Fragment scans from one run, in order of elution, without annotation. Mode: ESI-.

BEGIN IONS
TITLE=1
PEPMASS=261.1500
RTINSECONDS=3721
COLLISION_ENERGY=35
243.0980 100
END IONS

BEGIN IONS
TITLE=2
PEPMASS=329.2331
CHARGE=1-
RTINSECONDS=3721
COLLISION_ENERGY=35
171.1801 33
172.1054 21
197.1369 5
198.2393 4
209.1685 4
211.1198 53
212.1657 44
229.2217 100
230.1656 73
283.9875 4
292.2971 4
293.2084 15
294.3005 48
302.6680 6
310.1710 6
311.3184 25
312.2823 64
315.2760 5
END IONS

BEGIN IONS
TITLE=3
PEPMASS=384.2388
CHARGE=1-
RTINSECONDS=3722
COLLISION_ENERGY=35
247.2527 16
291.3110 8
309.2915 100
322.2518 5
327.2739 4
340.3249 16
366.3018 41
END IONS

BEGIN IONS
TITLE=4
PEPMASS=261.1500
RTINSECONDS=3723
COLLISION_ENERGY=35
243.1421 100
245.1449 3
END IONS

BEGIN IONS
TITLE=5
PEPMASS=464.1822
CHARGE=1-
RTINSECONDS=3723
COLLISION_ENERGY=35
376.3865 3
377.4002 3
378.3638 7
420.2440 9
421.2444 30
422.2675 100
430.1183 7
END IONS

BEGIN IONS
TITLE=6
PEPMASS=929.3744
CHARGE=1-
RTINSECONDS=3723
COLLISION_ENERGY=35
376.3767 22
420.1033 7
464.3530 100
786.8115 7
790.1650 8
911.1425 4
END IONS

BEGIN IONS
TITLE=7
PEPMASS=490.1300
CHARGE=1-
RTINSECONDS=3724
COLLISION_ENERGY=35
452.2233 3
454.2013 100
END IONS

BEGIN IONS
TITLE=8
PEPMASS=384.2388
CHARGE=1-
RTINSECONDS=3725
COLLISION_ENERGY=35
247.2825 14
291.2588 8
309.2894 100
327.3751 4
340.3165 14
366.2687 41
END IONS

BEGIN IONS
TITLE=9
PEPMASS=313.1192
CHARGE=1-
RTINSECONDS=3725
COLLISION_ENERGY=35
227.2329 3
241.1846 7
251.1105 5
267.1001 5
269.1665 72
285.1288 100
295.0109 7
END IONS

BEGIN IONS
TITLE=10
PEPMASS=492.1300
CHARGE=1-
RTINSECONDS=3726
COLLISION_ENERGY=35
445.3605 7
448.2212 5
454.2264 45
455.2198 27
456.2487 100
473.8604 7
END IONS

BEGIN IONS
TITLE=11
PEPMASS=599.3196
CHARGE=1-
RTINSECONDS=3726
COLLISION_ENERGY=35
241.0810 31
283.2284 100
284.3505 20
315.1731 44
316.1751 6
419.3508 41
420.4172 8
436.1539 3
437.1824 5
504.4288 4
554.1437 3
556.5255 8
564.1362 9
END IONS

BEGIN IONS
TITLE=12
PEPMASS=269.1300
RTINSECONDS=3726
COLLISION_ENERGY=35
122.1020 7
133.9738 5
200.0073 5
215.1480 11
225.0792 6
226.0770 11
232.9524 4
239.2440 5
241.1482 10
242.1293 100
251.1922 24
254.0973 35
END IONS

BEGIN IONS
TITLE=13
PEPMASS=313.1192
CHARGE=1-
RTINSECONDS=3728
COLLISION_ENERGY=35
227.1432 5
241.1276 8
251.1909 4
267.1039 4
269.2028 74
285.1299 100
295.1798 5
END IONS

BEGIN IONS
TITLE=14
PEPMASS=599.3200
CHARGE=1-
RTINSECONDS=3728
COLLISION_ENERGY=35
223.0825 4
240.9510 27
283.2781 100
315.0808 32
419.2681 39
436.3381 5
555.4785 4
579.3779 3
581.2338 5
END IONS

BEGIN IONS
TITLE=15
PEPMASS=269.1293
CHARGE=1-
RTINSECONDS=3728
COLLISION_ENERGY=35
122.0155 4
133.9472 5
173.9618 6
215.0975 12
225.0529 4
226.2014 13
239.2735 5
242.2199 100
251.0529 36
254.1719 39
END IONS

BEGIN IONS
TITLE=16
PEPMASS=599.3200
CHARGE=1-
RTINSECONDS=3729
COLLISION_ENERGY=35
223.0504 10
241.0781 64
242.2818 6
283.2846 100
315.0414 59
315.9946 4
333.1151 6
419.3504 60
420.3975 19
502.2620 6
541.7215 6
555.2640 3
563.6227 4
564.2984 7
581.9691 5
END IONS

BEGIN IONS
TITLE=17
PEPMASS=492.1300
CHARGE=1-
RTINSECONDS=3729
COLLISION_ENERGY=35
446.2019 3
448.3067 6
454.2564 49
455.4153 21
456.2224 100
457.3295 3
END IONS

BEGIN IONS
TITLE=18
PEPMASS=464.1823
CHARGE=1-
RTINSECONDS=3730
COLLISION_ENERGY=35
376.2672 10
420.2455 100
END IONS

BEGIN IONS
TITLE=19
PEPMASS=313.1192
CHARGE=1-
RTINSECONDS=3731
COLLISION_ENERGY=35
227.2064 4
241.1209 7
251.3024 4
267.1926 6
269.1638 78
285.1739 100
295.2271 6
END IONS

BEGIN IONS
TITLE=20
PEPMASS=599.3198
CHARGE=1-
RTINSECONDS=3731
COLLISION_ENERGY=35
223.1678 6
241.0523 29
283.2351 100
315.1425 39
419.2893 45
436.2576 6
511.0995 5
553.2062 3
563.0563 6
END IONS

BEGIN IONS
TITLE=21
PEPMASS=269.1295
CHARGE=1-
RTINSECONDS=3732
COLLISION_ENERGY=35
122.0684 5
134.0328 4
174.1255 4
215.0866 8
225.0602 5
226.1107 12
239.1715 6
242.1095 100
251.1427 30
253.2018 5
254.1903 36
END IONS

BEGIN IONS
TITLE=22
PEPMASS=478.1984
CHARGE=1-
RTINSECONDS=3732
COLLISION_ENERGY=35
266.9998 3
279.2141 3
286.9695 62
311.0287 7
331.3150 31
370.0736 4
390.3354 24
397.9629 6
404.1342 10
434.3444 100
460.3913 16
END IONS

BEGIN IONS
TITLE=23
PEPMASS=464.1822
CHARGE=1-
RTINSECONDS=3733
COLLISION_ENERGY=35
376.2502 9
420.2396 100
END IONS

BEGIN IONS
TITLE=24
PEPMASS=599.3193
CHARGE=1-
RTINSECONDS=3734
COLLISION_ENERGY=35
223.0117 3
241.0976 28
283.3560 100
315.0854 36
419.3408 36
436.4031 3
474.3721 3
508.3455 4
581.1675 5
END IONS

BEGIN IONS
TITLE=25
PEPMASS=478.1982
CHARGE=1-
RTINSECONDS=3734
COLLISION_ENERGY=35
255.1669 6
287.1136 30
299.1166 6
331.2277 6
343.2031 5
390.2414 16
434.2629 100
442.1848 6
460.0810 5
END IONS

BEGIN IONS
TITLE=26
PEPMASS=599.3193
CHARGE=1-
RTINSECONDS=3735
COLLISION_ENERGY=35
223.0217 4
241.0059 30
242.0358 4
283.2854 100
315.1893 49
315.8732 5
419.2976 49
420.2639 12
436.3402 3
564.6517 3
581.8450 7
END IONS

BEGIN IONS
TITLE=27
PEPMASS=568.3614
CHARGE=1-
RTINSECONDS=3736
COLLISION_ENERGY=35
508.3588 100
END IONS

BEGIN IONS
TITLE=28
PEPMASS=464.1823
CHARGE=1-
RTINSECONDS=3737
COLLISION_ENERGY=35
376.3755 9
420.2687 100
END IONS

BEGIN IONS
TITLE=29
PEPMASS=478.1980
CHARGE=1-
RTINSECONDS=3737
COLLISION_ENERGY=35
255.2831 6
287.1933 24
331.2377 10
390.3534 13
434.2252 100
442.1893 7
460.3086 4
END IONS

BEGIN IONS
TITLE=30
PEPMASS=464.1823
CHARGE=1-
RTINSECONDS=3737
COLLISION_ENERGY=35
376.4163 9
377.4057 6
419.3074 6
420.3109 33
421.2478 100
429.4329 5
447.3201 3
END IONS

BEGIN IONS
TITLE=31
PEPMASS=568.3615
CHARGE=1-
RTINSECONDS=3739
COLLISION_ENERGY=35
508.3929 100
END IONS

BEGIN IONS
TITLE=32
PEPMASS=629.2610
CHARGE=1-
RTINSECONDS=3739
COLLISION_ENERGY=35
541.3376 30
553.2567 10
583.1762 3
585.3510 100
597.2381 9
599.2936 5
614.3223 4
END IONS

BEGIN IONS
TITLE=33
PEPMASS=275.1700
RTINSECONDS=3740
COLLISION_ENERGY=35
257.1579 100
END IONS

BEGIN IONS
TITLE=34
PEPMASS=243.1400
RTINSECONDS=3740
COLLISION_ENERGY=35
74.8861 12
92.9034 17
127.0025 4
128.8658 6
175.0456 9
181.0256 4
183.1511 35
197.0422 4
199.1208 97
201.1605 8
207.0714 14
209.1192 4
215.1813 11
225.1237 98
225.8459 4
227.1969 100
228.1094 5
END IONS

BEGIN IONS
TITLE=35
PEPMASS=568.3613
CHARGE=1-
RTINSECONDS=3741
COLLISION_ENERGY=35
508.3758 100
END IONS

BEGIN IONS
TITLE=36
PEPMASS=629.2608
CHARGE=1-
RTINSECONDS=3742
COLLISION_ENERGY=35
509.3660 10
541.3116 19
553.3276 11
585.3106 100
597.2619 7
611.4073 4
END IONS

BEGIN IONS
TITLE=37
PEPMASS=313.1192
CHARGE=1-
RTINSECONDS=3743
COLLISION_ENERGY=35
121.9490 3
216.1790 4
228.1744 6
242.2432 7
269.1042 21
270.2025 52
285.1797 70
286.1439 100
295.1810 16
296.1939 8
299.2584 4
END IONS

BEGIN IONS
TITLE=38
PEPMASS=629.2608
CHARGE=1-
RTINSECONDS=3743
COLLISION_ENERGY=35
509.3067 7
541.3896 21
542.3350 15
553.2619 20
554.3113 14
585.3006 100
586.3112 75
597.3400 11
598.4321 8
612.3539 5
END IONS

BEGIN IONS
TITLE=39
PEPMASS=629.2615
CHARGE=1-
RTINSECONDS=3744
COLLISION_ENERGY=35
509.3695 5
541.3905 25
553.3780 12
585.3312 100
597.2293 8
END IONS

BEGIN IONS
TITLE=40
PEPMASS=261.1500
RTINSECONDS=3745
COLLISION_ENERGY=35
243.1131 100
END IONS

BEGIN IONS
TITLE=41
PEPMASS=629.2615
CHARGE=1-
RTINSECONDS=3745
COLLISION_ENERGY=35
509.3849 7
510.4623 4
541.2951 17
542.3333 20
553.3106 10
554.3409 15
567.5974 3
585.3206 78
586.3856 100
597.3167 5
598.3319 9
599.4843 4
611.5327 5
612.7341 5
END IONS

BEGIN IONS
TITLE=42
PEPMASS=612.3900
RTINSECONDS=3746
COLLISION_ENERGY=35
300.9414 8
451.8514 5
459.1652 4
461.0334 4
508.4620 100
522.7409 4
540.1365 5
551.4486 4
552.4024 5
566.1808 12
568.2188 33
568.8571 9
574.0980 9
575.9833 5
583.4683 14
594.4130 10
595.0402 12
597.3268 6
END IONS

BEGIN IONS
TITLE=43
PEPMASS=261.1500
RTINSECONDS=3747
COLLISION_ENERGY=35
243.1582 100
END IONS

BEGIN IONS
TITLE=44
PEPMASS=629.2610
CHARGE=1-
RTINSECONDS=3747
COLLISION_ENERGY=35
509.3784 5
510.2638 5
541.4185 14
542.4334 18
553.3087 17
554.3363 13
585.3510 100
586.3220 91
597.3361 10
598.4202 8
611.3513 7
612.5004 3
END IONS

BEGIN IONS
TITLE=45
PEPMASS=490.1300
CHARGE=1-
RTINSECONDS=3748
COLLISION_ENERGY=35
454.2893 100
END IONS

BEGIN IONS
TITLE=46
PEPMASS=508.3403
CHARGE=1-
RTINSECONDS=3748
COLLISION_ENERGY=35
283.2913 100
464.3555 3
470.1406 10
472.1722 8
END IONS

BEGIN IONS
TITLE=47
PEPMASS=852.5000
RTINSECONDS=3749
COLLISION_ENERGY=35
295.2424 7
667.3160 4
694.8098 6
701.4041 7
702.0552 3
713.3216 5
721.6285 4
776.1478 8
778.0925 4
779.1109 6
792.9171 4
793.5596 100
END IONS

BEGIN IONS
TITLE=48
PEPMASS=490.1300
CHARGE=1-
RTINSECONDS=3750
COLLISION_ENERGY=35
452.3486 3
454.2103 100
471.5591 4
END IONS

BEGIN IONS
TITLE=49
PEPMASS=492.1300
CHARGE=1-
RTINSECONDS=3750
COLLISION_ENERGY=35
445.3898 4
447.9691 7
454.2548 33
456.1019 100
474.0123 5
478.1880 3
END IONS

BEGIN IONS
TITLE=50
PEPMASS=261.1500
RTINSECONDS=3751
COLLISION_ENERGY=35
243.1333 100
END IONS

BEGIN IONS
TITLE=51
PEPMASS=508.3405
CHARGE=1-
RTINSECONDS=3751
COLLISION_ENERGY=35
168.0073 41
224.2635 100
242.0923 37
281.2271 57
328.2839 30
387.2178 38
403.9673 34
415.2607 29
420.1122 69
432.2600 42
440.2930 70
441.0699 41
464.3197 71
470.1089 88
471.8268 76
472.5150 28
490.1366 42
494.5308 70
END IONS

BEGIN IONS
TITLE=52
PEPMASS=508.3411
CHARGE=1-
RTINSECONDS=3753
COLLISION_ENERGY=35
283.2815 100
470.1639 6
472.3474 5
END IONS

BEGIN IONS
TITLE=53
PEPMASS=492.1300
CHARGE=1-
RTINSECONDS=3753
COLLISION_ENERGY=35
445.8975 7
448.1104 4
454.1611 52
455.2646 26
456.2373 100
457.2288 6
473.2000 5
END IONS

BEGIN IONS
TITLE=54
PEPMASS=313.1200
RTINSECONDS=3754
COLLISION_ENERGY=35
227.1581 4
241.2328 7
251.2250 6
269.1615 45
285.1313 100
295.1164 13
297.3266 3
298.1417 10
END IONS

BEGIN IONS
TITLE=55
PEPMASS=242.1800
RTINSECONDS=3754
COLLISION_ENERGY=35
181.2002 84
224.1896 8
225.1362 100
END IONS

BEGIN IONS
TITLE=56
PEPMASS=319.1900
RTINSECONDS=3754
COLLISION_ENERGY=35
241.2488 14
257.2138 8
275.1742 4
283.2428 11
285.3131 4
301.1887 100
END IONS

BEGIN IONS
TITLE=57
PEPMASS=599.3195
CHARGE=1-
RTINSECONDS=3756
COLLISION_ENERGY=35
222.9685 4
241.0941 36
283.3487 100
315.1363 36
419.2255 34
552.8882 4
554.5247 3
555.3710 9
END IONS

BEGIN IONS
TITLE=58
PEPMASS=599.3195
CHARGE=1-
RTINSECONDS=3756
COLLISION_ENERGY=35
241.0276 27
283.2770 100
284.3513 19
315.1753 39
419.3062 44
420.3061 6
556.2675 4
END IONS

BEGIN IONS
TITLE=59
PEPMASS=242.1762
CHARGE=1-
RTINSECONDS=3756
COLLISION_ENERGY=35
181.0937 85
224.1552 7
225.1412 100
END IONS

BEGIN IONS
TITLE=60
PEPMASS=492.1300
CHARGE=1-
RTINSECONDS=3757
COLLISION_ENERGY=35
445.3547 8
454.1795 48
455.4520 16
456.3167 100
457.2275 4
END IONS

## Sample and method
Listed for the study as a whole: food metagenome, blank sample
MS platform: LTQ-FT (Thermo Fisher Scientific)
Sample: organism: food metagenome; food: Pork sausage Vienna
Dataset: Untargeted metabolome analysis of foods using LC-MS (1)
